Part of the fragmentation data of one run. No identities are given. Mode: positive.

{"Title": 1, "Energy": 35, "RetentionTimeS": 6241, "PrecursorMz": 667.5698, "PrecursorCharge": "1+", "mz": [524.570, 525.698, 542.227, 543.080, 384.467, 523.567, 383.395, 541.224, 651.523, 638.375, 581.580, 637.687, 562.378, 565.207, 544.069, 401.293, 564.402, 601.770], "h": [999, 868, 441, 311, 225, 194, 179, 150, 92, 69, 59, 50, 35, 33, 29, 28, 26, 23]}

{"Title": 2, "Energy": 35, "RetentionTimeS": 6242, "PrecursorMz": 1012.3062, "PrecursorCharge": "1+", "mz": [370.977, 446.026, 341.173, 632.897, 851.056, 731.701, 663.308, 372.067, 667.541, 721.563, 939.886, 890.700, 995.633, 681.939, 282.276, 341.781, 430.300, 888.273], "h": [999, 960, 956, 935, 693, 502, 469, 468, 436, 401, 362, 309, 307, 295, 254, 254, 254, 242]}

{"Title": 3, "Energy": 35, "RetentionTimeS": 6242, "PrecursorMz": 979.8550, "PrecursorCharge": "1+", "mz": [695.721, 835.973, 961.283, 930.238, 961.969, 689.802, 843.735, 679.558, 925.753, 944.485, 832.638], "h": [999, 155, 94, 55, 52, 29, 28, 28, 22, 21, 21]}

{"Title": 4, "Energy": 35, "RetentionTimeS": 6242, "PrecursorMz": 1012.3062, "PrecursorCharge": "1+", "mz": [341.095, 672.010, 430.093, 924.974, 358.327, 997.739, 429.034, 947.943, 954.847, 395.822, 355.266, 956.603, 603.912, 507.445, 843.582, 965.948], "h": [999, 996, 921, 879, 818, 777, 729, 676, 555, 407, 335, 309, 309, 284, 235, 211]}

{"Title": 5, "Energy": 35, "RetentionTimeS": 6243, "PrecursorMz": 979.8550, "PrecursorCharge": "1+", "mz": [696.790, 695.691, 836.820, 835.874, 962.381, 963.424, 664.396, 635.426, 927.854, 674.244, 629.754, 964.126, 860.330, 767.410, 791.747, 544.758, 459.254, 655.031], "h": [999, 867, 157, 96, 94, 47, 46, 45, 43, 41, 32, 32, 30, 30, 29, 28, 26, 26]}

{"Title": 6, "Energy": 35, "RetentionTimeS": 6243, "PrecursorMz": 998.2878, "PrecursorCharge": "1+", "mz": [980.818, 966.625, 955.917, 589.582, 877.353, 532.164, 770.913, 710.984, 981.529, 931.459, 680.766, 635.638, 937.677, 704.817, 690.158, 823.802, 768.863, 928.610], "h": [999, 648, 611, 565, 486, 445, 411, 406, 359, 357, 347, 299, 287, 275, 264, 226, 189, 177]}

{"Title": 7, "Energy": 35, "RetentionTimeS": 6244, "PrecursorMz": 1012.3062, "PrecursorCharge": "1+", "mz": [995.644, 918.782, 503.826, 978.546, 429.081, 665.448, 459.310, 543.224, 955.558, 841.430, 355.180, 329.311, 613.489, 384.350, 677.691, 554.795, 341.093, 296.339], "h": [999, 719, 671, 601, 376, 371, 360, 352, 336, 316, 305, 294, 292, 274, 248, 248, 239, 239]}

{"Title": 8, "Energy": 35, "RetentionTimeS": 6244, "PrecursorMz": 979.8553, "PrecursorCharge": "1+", "mz": [696.822, 695.712, 837.003, 752.846, 934.451, 754.348, 831.432, 963.844, 945.886, 789.000, 447.350, 498.802, 698.806, 944.395, 549.513, 452.261, 672.357, 477.362], "h": [999, 900, 206, 111, 68, 54, 49, 41, 39, 37, 31, 29, 26, 25, 23, 22, 22, 21]}

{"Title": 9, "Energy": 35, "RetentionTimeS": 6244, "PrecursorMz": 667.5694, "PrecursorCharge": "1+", "mz": [525.547, 524.610, 543.254, 542.494, 384.381, 523.552, 385.419, 383.369, 638.350, 541.650, 651.714, 619.933, 540.806, 485.364, 635.913, 339.220, 189.049, 401.892], "h": [999, 838, 532, 395, 238, 188, 171, 169, 164, 112, 99, 95, 74, 57, 49, 43, 41, 40]}

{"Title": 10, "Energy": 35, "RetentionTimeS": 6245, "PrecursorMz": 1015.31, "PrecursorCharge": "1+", "mz": [447.884, 925.802, 446.127, 387.264, 996.528, 525.182, 997.272, 935.021, 521.034, 429.097, 327.011, 546.601, 978.466, 715.570, 956.723, 555.475, 357.187, 947.995], "h": [999, 972, 846, 819, 780, 665, 663, 645, 640, 611, 583, 566, 561, 538, 506, 474, 411, 377]}

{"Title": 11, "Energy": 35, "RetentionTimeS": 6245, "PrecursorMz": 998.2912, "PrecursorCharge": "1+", "mz": [877.217, 962.665, 897.733, 954.885, 555.600, 981.326, 931.775, 473.573, 903.000, 672.558, 719.647, 930.722, 887.945, 772.262, 727.136, 581.670, 697.468, 384.076], "h": [999, 613, 523, 519, 462, 356, 283, 283, 234, 217, 216, 157, 140, 132, 130, 123, 123, 115]}

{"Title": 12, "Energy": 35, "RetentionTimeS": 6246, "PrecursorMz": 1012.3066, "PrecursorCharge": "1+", "mz": [373.096, 816.734, 977.561, 430.231, 995.613, 840.556, 356.976, 910.807, 909.164, 964.327, 575.237, 473.374, 951.982, 462.992, 914.948, 941.266, 926.307, 784.434], "h": [999, 896, 755, 687, 659, 657, 588, 539, 503, 424, 410, 404, 365, 346, 307, 267, 250, 248]}

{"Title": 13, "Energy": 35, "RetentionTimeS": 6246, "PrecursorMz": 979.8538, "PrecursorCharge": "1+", "mz": [696.768, 695.746, 836.921, 873.363, 835.996, 962.602, 477.368, 936.827, 895.630, 894.743, 401.652, 729.563, 812.556, 864.773, 913.425, 963.280, 470.937, 869.734], "h": [999, 840, 185, 72, 54, 48, 46, 42, 36, 33, 33, 32, 30, 29, 28, 25, 21, 21]}

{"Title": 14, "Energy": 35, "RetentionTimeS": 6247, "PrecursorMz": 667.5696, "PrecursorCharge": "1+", "mz": [525.669, 524.664, 542.350, 523.677, 543.379, 384.315, 383.382, 540.998, 651.730, 638.318, 602.838, 602.079, 312.298, 509.428, 633.625, 325.375, 592.986, 623.420], "h": [999, 879, 597, 287, 189, 178, 130, 105, 76, 53, 53, 42, 42, 38, 32, 31, 28, 28]}

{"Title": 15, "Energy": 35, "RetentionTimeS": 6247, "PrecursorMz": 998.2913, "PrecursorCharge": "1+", "mz": [491.295, 799.776, 941.297, 980.397, 490.213, 734.209, 881.981, 718.468, 819.487, 922.068, 953.196, 358.334, 598.408, 938.759, 877.371, 293.127, 393.064, 981.359], "h": [999, 768, 752, 613, 608, 531, 377, 354, 349, 324, 310, 309, 288, 271, 231, 217, 207, 192]}

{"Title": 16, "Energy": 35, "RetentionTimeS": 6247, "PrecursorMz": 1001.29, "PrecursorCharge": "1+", "mz": [908.824, 670.604, 622.388, 703.512, 542.008, 888.354, 677.262, 551.648, 552.968], "h": [999, 819, 741, 632, 568, 550, 466, 439, 298]}

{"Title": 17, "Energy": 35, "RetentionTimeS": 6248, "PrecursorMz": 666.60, "mz": [648.533, 522.792, 623.947, 467.410, 631.452, 599.145, 565.618, 423.443, 617.527, 503.788, 290.093, 255.067, 415.677, 463.030, 581.563, 589.262, 555.470, 245.251], "h": [999, 448, 357, 334, 252, 211, 190, 185, 181, 176, 172, 166, 137, 128, 123, 114, 104, 80]}

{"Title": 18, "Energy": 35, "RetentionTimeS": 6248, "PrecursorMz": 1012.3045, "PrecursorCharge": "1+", "mz": [373.020, 869.583, 996.483, 946.777, 366.874, 354.705, 429.063, 524.966, 430.293, 967.494, 503.242, 951.764, 503.951, 327.166, 963.643, 641.077, 608.611, 687.647], "h": [999, 991, 815, 752, 736, 653, 648, 591, 588, 548, 544, 519, 410, 366, 364, 337, 335, 335]}

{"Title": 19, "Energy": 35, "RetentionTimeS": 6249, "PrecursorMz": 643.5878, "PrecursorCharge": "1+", "mz": [625.392, 593.660, 626.143, 612.016, 508.143, 576.623, 450.855, 478.229, 572.619, 446.001, 416.993, 372.254, 407.317, 267.191, 540.533, 580.230, 612.662, 594.811], "h": [999, 703, 604, 582, 410, 383, 346, 284, 240, 235, 219, 209, 203, 196, 194, 193, 188, 177]}

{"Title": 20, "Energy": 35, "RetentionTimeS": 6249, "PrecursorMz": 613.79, "mz": [596.241, 595.497, 564.252, 243.177, 356.232, 568.746, 577.311, 287.974, 274.107, 553.416, 582.466, 567.926, 390.234, 346.018, 546.604, 426.753, 509.529, 486.510], "h": [999, 441, 403, 360, 330, 280, 274, 270, 263, 254, 238, 230, 224, 213, 209, 204, 194, 171]}

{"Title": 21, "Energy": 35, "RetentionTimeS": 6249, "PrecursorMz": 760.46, "mz": [743.400, 742.769, 417.117, 373.358, 611.299, 639.373, 477.291, 741.966, 729.397, 329.258, 679.206, 434.069, 673.737, 461.466, 336.214, 715.475, 405.673, 385.231], "h": [999, 225, 160, 135, 111, 96, 60, 57, 48, 47, 45, 43, 41, 38, 38, 32, 31, 31]}

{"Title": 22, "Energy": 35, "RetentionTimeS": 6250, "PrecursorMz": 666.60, "mz": [617.476, 599.316, 635.698, 634.989, 594.514, 573.567, 648.208, 606.284, 473.048, 215.170, 419.138, 619.817, 643.488, 423.388, 622.484, 569.041, 599.934, 266.836], "h": [999, 479, 470, 393, 284, 257, 246, 239, 232, 228, 195, 175, 165, 158, 138, 122, 108, 102]}

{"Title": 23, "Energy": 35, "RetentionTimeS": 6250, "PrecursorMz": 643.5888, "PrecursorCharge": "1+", "mz": [612.352, 508.180, 594.516, 608.084, 606.356, 434.259, 580.269, 455.464, 578.398, 480.444, 287.114, 293.954, 625.981, 439.417, 626.614, 555.871, 616.711, 270.200], "h": [999, 496, 381, 332, 309, 272, 261, 218, 211, 185, 175, 175, 159, 156, 150, 142, 137, 132]}

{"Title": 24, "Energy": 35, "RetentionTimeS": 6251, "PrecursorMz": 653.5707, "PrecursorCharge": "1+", "mz": [635.646, 604.606, 583.567, 622.716, 383.089, 201.223, 301.115, 368.254, 355.258, 548.366, 328.160, 290.944, 205.188, 600.831, 596.711, 568.791, 572.409, 415.071], "h": [999, 537, 305, 228, 223, 204, 192, 186, 186, 184, 176, 171, 159, 158, 155, 139, 133, 132]}

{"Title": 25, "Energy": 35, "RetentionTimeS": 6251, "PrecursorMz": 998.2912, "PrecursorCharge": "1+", "mz": [899.572, 479.200, 982.291, 569.437, 981.679, 575.492, 939.912, 954.614, 957.194, 718.155, 526.560, 955.294, 781.768, 841.715, 850.475, 912.258, 937.427, 824.434], "h": [999, 814, 685, 651, 580, 565, 492, 474, 474, 427, 389, 332, 279, 279, 278, 244, 228, 208]}

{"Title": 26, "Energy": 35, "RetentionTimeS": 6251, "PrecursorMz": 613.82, "mz": [596.322, 564.225, 595.263, 374.941, 424.428, 567.653, 525.514, 546.465, 597.204, 346.155, 288.071, 281.202, 239.244, 317.349, 518.297, 369.112, 314.255, 574.651], "h": [999, 453, 293, 239, 208, 152, 148, 139, 135, 135, 128, 96, 81, 79, 76, 73, 73, 64]}

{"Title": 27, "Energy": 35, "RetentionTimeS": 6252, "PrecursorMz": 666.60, "mz": [617.687, 648.818, 635.296, 621.325, 599.698, 617.028, 630.449, 323.234, 301.215, 495.927, 581.271, 587.701, 445.083, 585.626, 557.509, 628.858, 236.795, 514.744], "h": [999, 823, 800, 635, 605, 546, 422, 416, 412, 294, 282, 260, 179, 179, 177, 174, 173, 166]}

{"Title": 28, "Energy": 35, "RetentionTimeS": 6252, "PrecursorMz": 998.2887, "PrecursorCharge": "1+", "mz": [876.524, 980.070, 937.735, 677.436, 492.362, 309.255, 478.409, 459.166, 968.452, 359.424, 503.127, 751.873, 401.440, 952.199, 518.708, 679.867, 810.711, 375.065], "h": [999, 923, 374, 318, 284, 254, 235, 203, 179, 174, 173, 167, 162, 161, 161, 155, 143, 138]}

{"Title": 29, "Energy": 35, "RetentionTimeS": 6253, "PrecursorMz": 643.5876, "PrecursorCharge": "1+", "mz": [612.204, 508.337, 372.235, 505.390, 427.241, 278.324, 568.526, 506.789, 555.581, 597.676, 609.672, 267.927, 369.242, 559.929, 527.697, 433.453, 352.398, 511.292], "h": [999, 643, 446, 363, 354, 343, 341, 303, 281, 268, 258, 247, 243, 238, 227, 227, 222, 221]}

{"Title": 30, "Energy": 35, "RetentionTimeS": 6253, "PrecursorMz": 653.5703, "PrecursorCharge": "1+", "mz": [635.538, 533.373, 425.661, 384.312, 590.444, 389.312, 417.438, 369.438, 191.012, 619.453, 407.097, 383.283, 616.976, 201.001, 293.167, 604.477, 265.157, 583.558], "h": [999, 286, 272, 264, 255, 250, 238, 228, 209, 166, 156, 141, 138, 137, 120, 114, 113, 113]}

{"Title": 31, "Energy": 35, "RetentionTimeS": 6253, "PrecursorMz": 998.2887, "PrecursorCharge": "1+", "mz": [981.922, 391.314, 883.749, 647.566, 573.576, 939.942, 915.269, 882.114, 767.780, 808.526, 532.528, 743.361, 341.957, 367.962, 678.210], "h": [999, 757, 527, 479, 386, 350, 318, 286, 270, 254, 237, 237, 221, 221, 221]}

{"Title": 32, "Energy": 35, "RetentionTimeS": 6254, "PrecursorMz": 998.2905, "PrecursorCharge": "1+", "mz": [980.182, 876.395, 798.702, 477.490, 722.692, 743.632, 772.919, 556.590, 951.958, 796.435, 339.402, 936.596, 849.549, 981.989, 894.986, 934.595, 640.438, 786.575], "h": [999, 340, 256, 249, 239, 200, 180, 168, 159, 157, 134, 122, 122, 117, 114, 105, 105, 102]}

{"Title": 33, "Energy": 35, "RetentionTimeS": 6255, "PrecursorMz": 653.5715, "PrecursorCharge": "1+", "mz": [635.555, 383.411, 604.760, 400.914, 603.988, 355.418, 431.376, 622.229, 583.607, 623.505, 389.234, 333.311, 406.784, 229.150, 247.092, 536.932, 364.376, 541.663], "h": [999, 646, 473, 351, 277, 268, 264, 249, 234, 222, 175, 165, 161, 144, 136, 135, 127, 125]}

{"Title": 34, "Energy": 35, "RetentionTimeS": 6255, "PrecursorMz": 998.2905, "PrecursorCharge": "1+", "mz": [651.467, 981.523, 461.755, 982.930, 632.393, 953.521, 939.766, 629.773, 908.529, 551.454, 963.666, 937.605, 487.318, 936.301, 853.966, 700.373, 969.775, 856.430], "h": [999, 833, 695, 654, 552, 546, 545, 542, 477, 476, 475, 390, 389, 364, 344, 279, 257, 239]}

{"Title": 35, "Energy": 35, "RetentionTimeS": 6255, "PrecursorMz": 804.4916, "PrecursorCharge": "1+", "mz": [787.216, 683.338, 785.706, 745.679, 593.588, 736.443, 737.624, 464.343, 718.789, 439.351, 419.305, 427.954, 703.658, 725.287, 501.193, 567.228, 355.400, 353.219], "h": [999, 108, 95, 64, 62, 57, 53, 47, 46, 46, 42, 42, 42, 42, 38, 36, 34, 31]}

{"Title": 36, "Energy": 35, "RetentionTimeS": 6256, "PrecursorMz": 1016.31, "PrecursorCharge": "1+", "mz": [956.014, 357.103, 948.401, 355.237, 998.478, 549.276, 633.750, 743.391, 534.160, 429.366, 504.845, 971.384, 966.358, 431.037, 910.321, 625.464, 999.761, 940.021], "h": [999, 760, 548, 408, 381, 324, 319, 253, 231, 227, 219, 192, 192, 182, 170, 157, 157, 130]}

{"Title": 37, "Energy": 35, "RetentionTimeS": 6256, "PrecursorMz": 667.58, "mz": [523.525, 541.228, 400.937, 471.000, 563.477, 345.013, 539.864, 636.208, 458.539, 621.069, 594.287, 593.437, 318.144, 489.075, 581.544, 515.987], "h": [999, 507, 295, 106, 102, 51, 48, 48, 45, 43, 42, 37, 34, 34, 31, 25]}

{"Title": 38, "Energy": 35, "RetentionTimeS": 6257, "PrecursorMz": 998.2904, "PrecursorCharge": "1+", "mz": [979.980, 565.990, 937.838, 775.530, 743.083, 793.188, 763.847, 911.553, 613.098, 585.494, 876.416, 660.542, 962.859, 655.688, 947.402, 981.480, 699.324, 695.392], "h": [999, 519, 399, 385, 334, 309, 303, 300, 259, 255, 207, 202, 189, 167, 151, 149, 141, 141]}

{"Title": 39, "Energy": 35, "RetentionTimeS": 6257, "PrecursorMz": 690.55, "mz": [203.143, 504.570, 236.982, 491.701, 622.308, 601.565, 488.285, 327.254, 489.983, 630.842, 644.710, 227.268, 623.558, 640.404, 671.415, 646.548, 641.542, 609.381], "h": [999, 971, 670, 647, 579, 448, 414, 404, 403, 316, 315, 291, 279, 255, 242, 216, 180, 180]}

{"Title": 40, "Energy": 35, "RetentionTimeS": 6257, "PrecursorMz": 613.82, "mz": [596.269, 564.381, 595.586, 567.886, 577.362, 375.212, 582.346, 515.559, 509.454, 553.442, 346.029, 415.126, 528.548, 508.336, 420.995, 565.318, 463.482, 380.275], "h": [999, 627, 577, 334, 224, 223, 170, 150, 135, 121, 99, 98, 90, 86, 86, 83, 81, 75]}

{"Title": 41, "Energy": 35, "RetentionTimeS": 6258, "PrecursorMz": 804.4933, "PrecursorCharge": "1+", "mz": [787.378, 683.202, 786.559, 759.728, 744.549, 743.425, 737.327, 582.956, 494.566, 501.588, 231.119, 740.516, 373.417, 552.629, 593.262, 660.628, 785.761, 684.613], "h": [999, 345, 263, 107, 100, 97, 90, 90, 88, 85, 85, 82, 72, 58, 57, 57, 49, 49]}

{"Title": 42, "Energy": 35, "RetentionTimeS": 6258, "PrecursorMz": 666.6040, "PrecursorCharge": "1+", "mz": [383.421, 523.555, 541.384, 540.334, 621.037, 609.418, 600.578, 598.660, 455.014, 399.378, 608.686, 607.450, 617.245, 618.096, 410.970, 512.540, 631.620, 649.879], "h": [999, 865, 293, 255, 227, 105, 93, 90, 88, 83, 79, 69, 67, 54, 51, 41, 39, 36]}

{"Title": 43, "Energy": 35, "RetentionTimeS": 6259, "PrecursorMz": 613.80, "mz": [596.135, 567.688, 344.031, 564.496, 528.326, 536.945, 582.451, 492.310, 439.318, 509.850, 525.591, 509.250, 546.824, 596.739, 425.887, 568.705, 345.167, 217.240], "h": [999, 651, 560, 554, 515, 426, 376, 335, 266, 265, 260, 239, 237, 219, 209, 208, 191, 185]}

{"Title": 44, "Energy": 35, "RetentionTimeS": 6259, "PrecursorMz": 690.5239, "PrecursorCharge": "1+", "mz": [672.912, 569.133, 627.824, 491.693, 641.949, 645.649, 411.358, 584.614, 653.268, 659.795, 383.381, 421.423, 632.657, 619.256, 623.141, 610.251, 641.070, 673.622], "h": [999, 616, 499, 491, 464, 461, 367, 366, 364, 353, 335, 333, 320, 316, 308, 298, 280, 275]}

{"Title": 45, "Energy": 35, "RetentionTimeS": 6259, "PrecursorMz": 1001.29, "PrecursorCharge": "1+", "mz": [975.365, 983.306, 943.003, 677.839, 927.475, 955.176, 683.493, 479.660, 725.580, 965.771, 775.760, 933.161, 982.472, 940.290, 937.700, 521.096, 497.918, 879.419], "h": [999, 967, 743, 637, 617, 572, 515, 392, 339, 339, 324, 292, 289, 266, 245, 235, 235, 226]}

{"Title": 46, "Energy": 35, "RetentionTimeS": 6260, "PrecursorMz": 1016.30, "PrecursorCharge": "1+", "mz": [997.889, 651.615, 956.078, 976.088, 595.620, 971.492, 370.984, 985.094, 446.093, 586.623], "h": [999, 512, 376, 256, 227, 217, 191, 127, 99, 99]}

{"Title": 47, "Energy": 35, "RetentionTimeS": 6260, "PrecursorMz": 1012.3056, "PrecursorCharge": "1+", "mz": [355.330, 717.471, 962.955, 341.056, 976.022, 993.901, 783.570, 273.087, 325.157, 799.556, 712.836, 747.660, 492.565, 445.162, 503.054, 480.363, 370.760, 568.268], "h": [999, 996, 614, 514, 485, 410, 382, 354, 340, 322, 278, 231, 187, 181, 152, 152, 145, 104]}

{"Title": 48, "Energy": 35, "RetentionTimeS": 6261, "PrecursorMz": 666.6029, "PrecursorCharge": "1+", "mz": [523.580, 383.387, 385.353, 634.552, 537.443, 649.456, 541.344, 496.271, 376.312, 401.144, 633.192, 595.518, 551.841, 604.494, 579.133, 607.502, 271.285, 313.213], "h": [999, 700, 688, 572, 528, 487, 397, 314, 310, 257, 238, 211, 202, 193, 192, 146, 146, 138]}

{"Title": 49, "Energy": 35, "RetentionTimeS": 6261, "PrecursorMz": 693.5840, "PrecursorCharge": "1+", "mz": [549.761, 661.487, 662.824, 252.227, 383.694, 649.273, 401.286, 547.662, 480.422, 605.803, 551.506, 367.348, 521.885, 675.054, 577.720, 625.487, 633.761, 567.304], "h": [999, 231, 196, 114, 104, 88, 79, 63, 50, 47, 43, 42, 40, 39, 37, 32, 27, 22]}

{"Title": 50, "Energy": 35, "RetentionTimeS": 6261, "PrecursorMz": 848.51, "mz": [831.410, 727.307, 812.413, 551.125, 681.438, 523.191, 589.670, 763.344, 803.953, 368.359, 421.157, 725.035, 373.163, 747.636, 461.991, 770.787, 546.492, 543.481], "h": [999, 216, 104, 90, 89, 83, 75, 74, 72, 66, 64, 62, 59, 55, 53, 52, 51, 51]}

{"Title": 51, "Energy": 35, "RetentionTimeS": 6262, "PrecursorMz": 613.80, "mz": [596.359, 564.499, 582.571, 567.382, 565.265, 465.332, 548.383, 441.502, 546.388, 375.389, 450.353, 418.234, 457.040, 207.931, 521.008, 525.255, 241.190, 300.282], "h": [999, 626, 460, 413, 386, 302, 254, 228, 226, 185, 169, 163, 153, 151, 149, 144, 144, 125]}

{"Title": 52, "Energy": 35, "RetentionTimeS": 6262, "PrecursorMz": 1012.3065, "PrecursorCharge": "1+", "mz": [355.150, 429.029, 627.370, 530.837, 927.670, 933.652, 371.953, 698.173, 433.175, 504.286, 979.039, 712.388, 422.250, 763.510, 793.756, 909.186, 947.678, 587.185], "h": [999, 560, 537, 379, 328, 304, 302, 228, 196, 193, 193, 187, 176, 138, 129, 128, 102, 101]}

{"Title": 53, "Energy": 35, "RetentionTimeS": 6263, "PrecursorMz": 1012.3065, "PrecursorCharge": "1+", "mz": [371.037, 429.018, 445.148, 980.316, 607.662, 994.008, 995.077, 962.161, 963.831, 355.200, 768.557, 926.523, 791.599, 650.892, 838.242, 923.655, 507.563, 596.385], "h": [999, 981, 412, 340, 305, 304, 250, 247, 244, 238, 226, 215, 209, 207, 183, 167, 165, 152]}

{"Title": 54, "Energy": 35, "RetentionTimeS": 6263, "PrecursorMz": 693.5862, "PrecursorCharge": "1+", "mz": [549.538, 383.466, 567.161, 455.704, 449.267, 644.221, 588.901, 423.670, 473.575, 661.546, 605.354, 568.757, 401.081, 647.684, 506.219, 522.118, 608.336, 423.069], "h": [999, 404, 313, 67, 61, 45, 42, 41, 40, 38, 36, 35, 30, 30, 27, 25, 24, 23]}

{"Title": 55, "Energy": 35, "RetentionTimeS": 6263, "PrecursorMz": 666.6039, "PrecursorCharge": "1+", "mz": [523.671, 649.425, 579.471, 617.972, 600.514, 587.426, 547.011, 636.626, 541.286, 255.290, 536.848, 468.884, 518.564, 604.207, 410.091, 283.054, 535.574, 625.386], "h": [999, 317, 243, 237, 230, 160, 137, 132, 121, 119, 106, 101, 93, 84, 77, 74, 69, 68]}

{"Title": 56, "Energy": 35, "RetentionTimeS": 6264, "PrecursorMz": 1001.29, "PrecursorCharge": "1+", "mz": [915.604, 984.326, 755.622, 567.627, 463.240, 943.445, 983.195, 685.824, 637.392, 551.200, 663.635, 879.721, 941.886, 830.719, 837.579, 967.243, 957.601, 684.662], "h": [999, 697, 473, 444, 276, 276, 276, 250, 237, 236, 236, 236, 230, 224, 220, 191, 187, 165]}

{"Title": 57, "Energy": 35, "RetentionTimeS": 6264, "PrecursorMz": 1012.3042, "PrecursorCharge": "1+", "mz": [963.610, 535.510, 961.949, 415.053, 508.577, 355.077, 877.635, 994.617, 935.900, 943.495, 781.699, 872.715, 478.299, 295.002, 738.536, 573.775, 950.977, 356.050], "h": [999, 673, 605, 553, 408, 347, 313, 308, 306, 300, 299, 286, 282, 256, 236, 220, 204, 204]}

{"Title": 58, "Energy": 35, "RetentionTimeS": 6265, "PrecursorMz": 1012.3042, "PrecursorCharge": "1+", "mz": [952.049, 499.494, 345.080, 503.161, 371.152, 324.993, 977.543, 429.464, 763.484, 981.519, 456.900, 637.084, 533.373, 359.055, 681.815, 341.264, 693.459], "h": [999, 764, 711, 564, 560, 533, 532, 488, 466, 400, 379, 310, 310, 309, 266, 246, 161]}

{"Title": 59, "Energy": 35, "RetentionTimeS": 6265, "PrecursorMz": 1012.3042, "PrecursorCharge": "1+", "mz": [948.385, 970.667, 842.944, 955.452, 987.962, 907.509, 599.773, 969.756, 996.379, 947.597, 387.459, 729.728, 629.684, 430.822, 504.417, 957.100, 342.140, 356.334], "h": [999, 934, 868, 750, 699, 689, 652, 585, 582, 487, 467, 450, 433, 366, 366, 335, 290, 269]}

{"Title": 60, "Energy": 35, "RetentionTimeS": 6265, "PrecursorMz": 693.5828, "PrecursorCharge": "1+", "mz": [549.654, 383.417, 567.229, 401.016, 587.638, 507.140, 662.547, 489.302, 521.912, 378.077, 537.759, 457.323, 336.351], "h": [999, 242, 176, 110, 41, 34, 34, 28, 23, 22, 22, 21, 21]}

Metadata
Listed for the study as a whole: food metagenome, blank sample
Acquired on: LTQ-FT (Thermo Fisher Scientific)
Run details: food: Yogurt; organism: food metagenome
Data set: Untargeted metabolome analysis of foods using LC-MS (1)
